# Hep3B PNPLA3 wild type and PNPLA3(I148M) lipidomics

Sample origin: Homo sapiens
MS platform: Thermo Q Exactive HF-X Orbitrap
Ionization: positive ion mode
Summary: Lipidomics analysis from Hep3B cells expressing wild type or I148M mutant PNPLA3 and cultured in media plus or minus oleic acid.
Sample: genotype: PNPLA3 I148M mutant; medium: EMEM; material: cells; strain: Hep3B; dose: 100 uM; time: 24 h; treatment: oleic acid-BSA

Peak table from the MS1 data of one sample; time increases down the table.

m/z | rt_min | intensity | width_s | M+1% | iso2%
878.5688 | 8.95 | 1.1e6 | 9 | 68 | 28
800.5192 | 8.95 | 7.4e5 | 12 | 52 | -
1496.0691 | 8.95 | 7.4e5 | 5 | 119 | 53
905.5144 | 8.95 | 6.3e5 | 6 | 54 | -
722.5323 | 8.95 | 6.0e5 | 13 | - | -
706.5367 | 8.95 | 5.6e5 | 15 | 39 | -
713.4985 | 8.96 | 7.8e5 | 6 | 45 | -
848.5798 | 8.98 | 5.7e5 | 12 | 63 | -
721.5865 | 8.99 | 5.2e5 | 12 | 42 | -
772.5484 | 9.07 | 7.9e5 | 16 | 57 | -
746.6576 | 9.09 | 2.3e6 | 15 | 22 | -
271.1514 | 9.09 | 7.5e5 | 46 | - | -
657.5924 | 9.10 | 4.4e6 | 36 | 52 | 14
683.6084 | 9.10 | 2.1e6 | 111 | - | -
679.5753 | 9.10 | 1.0e6 | 24 | 49 | -
639.5824 | 9.10 | 1.0e6 | 39 | - | -
217.1045 | 9.10 | 5.8e5 | 42 | - | -
777.5824 | 9.12 | 6.3e5 | 14 | 38 | -
640.5850 | 9.15 | 5.3e5 | 36 | - | -
748.5487 | 9.16 | 8.8e5 | 45 | - | -
674.6197 | 9.16 | 6.3e5 | 38 | - | -
637.6242 | 9.20 | 1.1e6 | 29 | 44 | 15
864.5740 | 9.20 | 5.2e5 | 10 | 74 | -
764.5435 | 9.23 | 2.6e6 | 14 | 42 | -
311.2577 | 9.23 | 1.7e6 | 15 | 19 | -
798.5655 | 9.23 | 1.3e6 | 14 | 56 | -
700.4881 | 9.23 | 1.2e6 | 11 | - | -
747.5167 | 9.23 | 1.1e6 | 7 | 28 | -
739.5142 | 9.23 | 8.8e5 | 7 | 56 | -
707.0244 | 9.23 | 5.5e5 | 6 | - | -
728.5220 | 9.24 | 3.6e6 | 62 | - | -
814.5584 | 9.24 | 2.9e6 | 7 | 51 | -
736.4908 | 9.24 | 1.9e6 | 6 | 51 | 19
361.2733 | 9.24 | 1.5e6 | 8 | 28 | -
797.5310 | 9.24 | 8.7e5 | 8 | - | -
819.5138 | 9.24 | 6.1e5 | 6 | 40 | -
684.6116 | 9.25 | 1.3e6 | 64 | - | -
659.5124 | 9.30 | 9.6e5 | 14 | 45 | -
854.5689 | 9.32 | 4.4e6 | 12 | 57 | 21
766.5374 | 9.33 | 2.4e6 | 13 | 46 | -
840.5741 | 9.35 | 2.0e6 | 8 | 52 | 16
1010.6621 | 9.35 | 1.1e6 | 8 | 52 | 26
387.2890 | 9.35 | 8.8e5 | 7 | 26 | -
823.5476 | 9.35 | 5.7e5 | 7 | - | -
900.5595 | 9.41 | 1.7e6 | 5 | 50 | -
623.5029 | 9.41 | 1.3e6 | 5 | 46 | -
762.5064 | 9.42 | 6.6e6 | 15 | 52 | -
790.5580 | 9.42 | 6.0e6 | 7 | 44 | -
337.2734 | 9.42 | 3.3e6 | 7 | 26 | -
773.5316 | 9.42 | 2.1e6 | 7 | 40 | 12
826.5351 | 9.42 | 1.6e6 | 13 | 58 | -
795.5146 | 9.42 | 1.2e6 | 7 | 34 | -
812.5224 | 9.42 | 5.5e5 | 5 | 45 | -
883.5323 | 9.42 | 5.3e5 | 5 | 56 | -
807.5327 | 9.42 | 5.3e5 | 5 | - | -
716.5213 | 9.46 | 1.3e6 | 39 | 44 | -
874.5569 | 9.46 | 1.2e6 | 10 | 48 | -
880.5852 | 9.46 | 7.5e5 | 11 | 68 | -
363.2891 | 9.46 | 5.4e5 | 7 | 30 | -
727.5744 | 9.47 | 2.7e6 | 12 | 46 | -
816.5739 | 9.47 | 8.7e5 | 7 | 52 | 20
726.5043 | 9.50 | 4.5e6 | 25 | - | -
776.5191 | 9.50 | 8.8e5 | 13 | 59 | -
704.4495 | 9.50 | 5.3e5 | 15 | 46 | -
926.5748 | 9.55 | 5.6e6 | 6 | 51 | 17
649.5184 | 9.55 | 3.8e6 | 6 | 48 | 13
727.5087 | 9.55 | 1.9e6 | 26 | - | -
909.5477 | 9.55 | 1.5e6 | 6 | 68 | 19
931.5295 | 9.55 | 1.1e6 | 6 | 46 | -
764.5127 | 9.55 | 1.0e6 | 15 | - | -
725.6066 | 9.55 | 6.0e5 | 46 | - | -
742.4778 | 9.55 | 5.3e5 | 16 | 53 | -
750.5072 | 9.56 | 6.3e5 | 8 | 56 | -
677.5588 | 9.59 | 3.5e6 | 13 | 50 | -
808.5118 | 9.61 | 3.2e6 | 9 | 52 | 16
712.4910 | 9.61 | 1.4e6 | 8 | 43 | 15
566.4184 | 9.61 | 5.9e5 | 8 | 42 | -
830.5690 | 9.67 | 6.7e6 | 15 | 52 | 18
608.4644 | 9.67 | 6.1e5 | 15 | 32 | -
802.5959 | 9.67 | 5.7e5 | 25 | 52 | -
743.5404 | 9.67 | 5.7e5 | 50 | 32 | -
925.2696 | 9.68 | 7.2e5 | 5 | 86 | 54
924.2696 | 9.68 | 7.0e5 | 6 | - | -
857.5139 | 9.70 | 6.4e5 | 16 | - | -
856.5105 | 9.72 | 6.0e5 | 7 | - | -
734.5690 | 9.72 | 6.0e5 | 11 | - | -
859.5328 | 9.76 | 5.5e6 | 5 | 53 | 15
881.5145 | 9.76 | 2.1e6 | 6 | 45 | 17
1040.6730 | 9.76 | 1.5e6 | 8 | 65 | 26
798.5623 | 9.76 | 7.0e5 | 9 | - | -
708.5537 | 9.76 | 6.0e5 | 14 | - | -
1227.7566 | 9.78 | 7.4e6 | 6 | 63 | 26
802.5351 | 9.78 | 6.9e6 | 10 | 46 | -
1249.7382 | 9.78 | 3.4e6 | 5 | 59 | 22
1244.7837 | 9.78 | 2.6e6 | 8 | 69 | 30
788.5219 | 9.78 | 2.5e6 | 10 | 46 | 13
729.5257 | 9.78 | 1.6e6 | 65 | - | -
721.5859 | 9.78 | 1.6e6 | 12 | 44 | -
780.4699 | 9.78 | 6.2e5 | 16 | - | -
597.4881 | 9.78 | 6.0e5 | 13 | - | -
820.5091 | 9.78 | 5.8e5 | 10 | - | -
774.5688 | 9.79 | 1.8e6 | 26 | 41 | -
768.4930 | 9.79 | 1.5e6 | 11 | 46 | -
689.4902 | 9.79 | 9.8e5 | 13 | - | -
818.5081 | 9.79 | 8.0e5 | 12 | - | -
778.5618 | 9.79 | 6.7e5 | 4 | - | -
325.2735 | 9.79 | 6.0e5 | 12 | - | -
750.5638 | 9.80 | 1.5e6 | 12 | 46 | -
799.5493 | 9.82 | 6.1e5 | 6 | - | -
339.2891 | 9.83 | 4.1e6 | 11 | 23 | -
840.5740 | 9.83 | 3.7e6 | 7 | 51 | 17
856.5846 | 9.83 | 3.2e6 | 18 | 57 | 22
692.5676 | 9.83 | 2.4e6 | 12 | 15 | -
816.5735 | 9.83 | 2.1e6 | 10 | 51 | -
688.4909 | 9.83 | 1.4e6 | 15 | - | -
387.2887 | 9.83 | 1.4e6 | 9 | 29 | -
363.2889 | 9.83 | 1.1e6 | 9 | - | -
823.5480 | 9.83 | 8.5e5 | 7 | - | -
838.5578 | 9.85 | 7.1e5 | 9 | 47 | -
1574.1006 | 9.85 | 6.1e5 | 8 | 116 | -
575.5030 | 9.87 | 6.3e6 | 7 | 42 | 8
907.5301 | 9.88 | 7.6e6 | 8 | 52 | 18
1787.1169 | 9.88 | 5.3e6 | 5 | 97 | 63
852.5593 | 9.88 | 5.2e6 | 7 | 53 | 18
1770.0896 | 9.88 | 1.5e6 | 5 | 97 | 57
730.4613 | 9.88 | 1.4e6 | 19 | 45 | -
1615.0803 | 9.88 | 1.2e6 | 7 | 82 | 52
929.5127 | 9.88 | 1.0e6 | 10 | 48 | -
1792.0744 | 9.88 | 9.5e5 | 6 | 140 | -
766.5948 | 9.88 | 7.1e5 | 21 | - | -
730.4392 | 9.88 | 5.9e5 | 4 | - | -
958.6007 | 9.88 | 5.6e5 | 6 | - | -
581.3083 | 9.88 | 5.5e5 | 5 | - | -
923.4964 | 9.89 | 1.8e6 | 7 | 55 | -
824.5858 | 9.89 | 1.1e6 | 17 | - | -
736.3440 | 9.89 | 9.2e5 | 17 | - | -
724.7998 | 9.89 | 8.8e5 | 17 | - | -
214.4082 | 9.89 | 8.7e5 | 9 | - | -
894.7001 | 9.89 | 6.0e5 | 3 | - | -
826.5932 | 9.91 | 7.3e5 | 19 | 38 | -
767.5402 | 9.91 | 6.6e5 | 11 | - | -
549.4871 | 9.92 | 2.5e6 | 19 | 46 | -
282.2789 | 9.92 | 5.8e5 | 30 | - | -
792.5534 | 9.94 | 4.5e6 | 13 | 49 | -
776.5791 | 9.94 | 1.9e6 | 16 | 37 | 13
784.5120 | 9.95 | 5.2e6 | 8 | 48 | 14
734.4964 | 9.95 | 4.1e6 | 10 | 44 | -
911.5653 | 9.95 | 5.6e5 | 8 | - | -
814.5355 | 9.95 | 5.2e5 | 7 | 59 | -
928.5913 | 9.97 | 1.5e6 | 6 | 65 | -
720.4954 | 9.97 | 1.3e6 | 7 | 58 | -
651.5344 | 9.97 | 1.1e6 | 7 | 56 | -
719.5703 | 10.00 | 2.7e6 | 9 | 40 | -
714.5053 | 10.01 | 2.7e6 | 17 | 40 | -
723.6012 | 10.01 | 2.7e6 | 21 | - | -
790.5900 | 10.01 | 6.1e5 | 38 | - | -
876.8007 | 10.03 | 7.8e6 | 4 | 61 | -
760.5849 | 10.03 | 6.5e6 | 4 | 52 | -
786.6002 | 10.03 | 3.9e6 | 4 | 47 | -
874.7854 | 10.03 | 3.3e6 | 3 | - | -
848.7695 | 10.03 | 2.9e6 | 4 | 58 | -
734.5702 | 10.03 | 1.9e6 | 4 | 44 | -
907.7732 | 10.03 | 1.5e6 | 4 | 51 | -
369.3512 | 10.03 | 1.1e6 | 4 | 18 | -
881.7559 | 10.03 | 1.0e6 | 5 | - | -
800.5860 | 10.05 | 6.5e5 | 31 | 52 | -
756.4744 | 10.05 | 5.2e5 | 14 | - | -
760.5123 | 10.06 | 7.5e6 | 13 | 43 | 14
878.5746 | 10.06 | 4.6e6 | 7 | 59 | 15
601.5186 | 10.06 | 4.3e6 | 7 | 48 | 24
861.5474 | 10.06 | 1.8e6 | 6 | 49 | 20
750.5081 | 10.06 | 1.8e6 | 8 | 48 | -
883.5300 | 10.06 | 6.2e5 | 8 | 61 | -
782.4933 | 10.06 | 5.2e5 | 11 | - | -
764.5480 | 10.07 | 1.3e6 | 9 | 49 | -
832.5106 | 10.07 | 1.2e6 | 9 | 50 | -
715.5742 | 10.10 | 7.6e6 | 14 | 46 | 11
818.5688 | 10.10 | 3.4e6 | 14 | 59 | 18
794.5068 | 10.10 | 5.5e5 | 28 | - | -
778.5351 | 10.12 | 5.9e6 | 32 | 53 | -
780.4685 | 10.14 | 1.2e6 | 14 | 56 | -
780.4860 | 10.14 | 1.0e6 | 7 | - | -
737.5551 | 10.14 | 6.8e5 | 11 | - | -
1006.6672 | 10.15 | 2.3e6 | 9 | 70 | 22
824.5903 | 10.15 | 1.4e6 | 14 | 43 | -
724.6031 | 10.15 | 1.4e6 | 21 | - | -
264.2683 | 10.15 | 7.0e5 | 8 | - | -
1046.6589 | 10.16 | 5.4e6 | 8 | 65 | 27
1041.7034 | 10.16 | 5.2e6 | 8 | 65 | 18
520.5085 | 10.16 | 2.8e6 | 8 | 43 | 10
818.5079 | 10.16 | 1.5e6 | 12 | - | -
836.5439 | 10.16 | 1.5e6 | 11 | 56 | 22
786.9682 | 10.16 | 7.7e5 | 14 | - | -
774.2157 | 10.16 | 7.1e5 | 11 | - | -
752.5791 | 10.16 | 5.4e5 | 10 | - | -
938.5102 | 10.18 | 5.4e5 | 8 | - | -
776.5215 | 10.21 | 3.8e6 | 8 | 51 | -
524.5037 | 10.21 | 9.8e5 | 9 | 42 | -
814.5584 | 10.21 | 7.2e5 | 7 | - | -
747.5169 | 10.23 | 7.1e5 | 15 | 71 | -
